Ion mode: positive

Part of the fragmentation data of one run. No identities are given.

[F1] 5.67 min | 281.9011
196.027 11; 203.067 20; 203.076 27; 203.939 22; 220.066 11; 224.088 11; 224.969 11; 234.999 11; 250.178 73; 256.016 11; 260.087 17; 262.168 13; 280.100 100; 280.196 13

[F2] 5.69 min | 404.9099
195.126 100; 200.958 45; 226.966 34; 229.121 30; 268.018 29; 268.106 30; 278.854 36; 278.936 29; 295.107 32; 300.900 54; 304.078 50; 311.066 29; 336.943 32; 368.324 29

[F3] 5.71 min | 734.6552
198.960 5; 216.961 2; 218.921 3; 226.953 24; 246.950 2; 294.945 3; 362.923 3; 382.930 3; 384.220 2; 430.931 4; 499.016 2; 529.827 2; 732.561 2; 734.665 100

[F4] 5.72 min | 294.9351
203.070 15; 221.098 14; 225.053 36; 226.950 100; 226.964 55; 227.954 15; 228.079 16; 246.164 33; 254.104 14; 259.000 16; 259.158 20; 276.227 15; 277.149 16; 285.687 16

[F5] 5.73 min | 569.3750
225.055 13; 226.954 100; 242.925 13; 267.921 12; 318.983 16; 336.920 11; 362.930 23; 371.230 55; 372.218 10; 376.907 13; 376.923 12; 384.919 10; 430.912 23; 569.373 69

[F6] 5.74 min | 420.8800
199.106 29; 211.197 30; 216.928 52; 220.928 34; 225.053 30; 226.954 100; 226.975 28; 239.147 75; 258.880 28; 300.929 28; 328.844 47; 350.896 53; 362.934 49; 419.247 45

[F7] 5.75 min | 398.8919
216.966 20; 218.950 23; 230.899 21; 259.025 21; 259.908 21; 262.920 100; 266.898 30; 296.339 21; 303.938 32; 330.922 31; 333.001 25; 336.205 23; 354.922 21; 381.406 33

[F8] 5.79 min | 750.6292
200.949 10; 220.935 18; 226.952 100; 232.906 10; 242.935 17; 262.915 13; 288.956 12; 362.931 10; 391.883 12; 410.921 11; 437.189 10; 488.920 10; 682.907 10; 734.663 12

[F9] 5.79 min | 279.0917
199.056 2; 199.110 3; 201.047 20; 201.070 2; 202.048 9; 203.076 4; 204.004 2; 219.058 10; 220.932 2; 221.087 3; 250.922 3; 261.180 3; 277.261 2; 279.093 100

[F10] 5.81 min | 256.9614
195.173 38; 196.005 62; 208.169 56; 210.936 44; 235.909 100; 238.211 100; 239.141 100; 241.155 44; 255.220 88

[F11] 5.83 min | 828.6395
198.958 7; 210.982 6; 216.926 9; 226.952 50; 227.952 8; 235.101 6; 242.923 6; 243.944 7; 288.917 8; 583.772 5; 687.634 100; 688.632 44; 826.744 8; 828.648 42

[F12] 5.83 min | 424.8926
195.124 14; 199.123 10; 203.070 22; 220.930 56; 228.149 10; 239.150 81; 240.150 15; 245.116 100; 246.114 15; 288.923 69; 289.945 18; 311.193 10; 356.912 15; 407.327 13
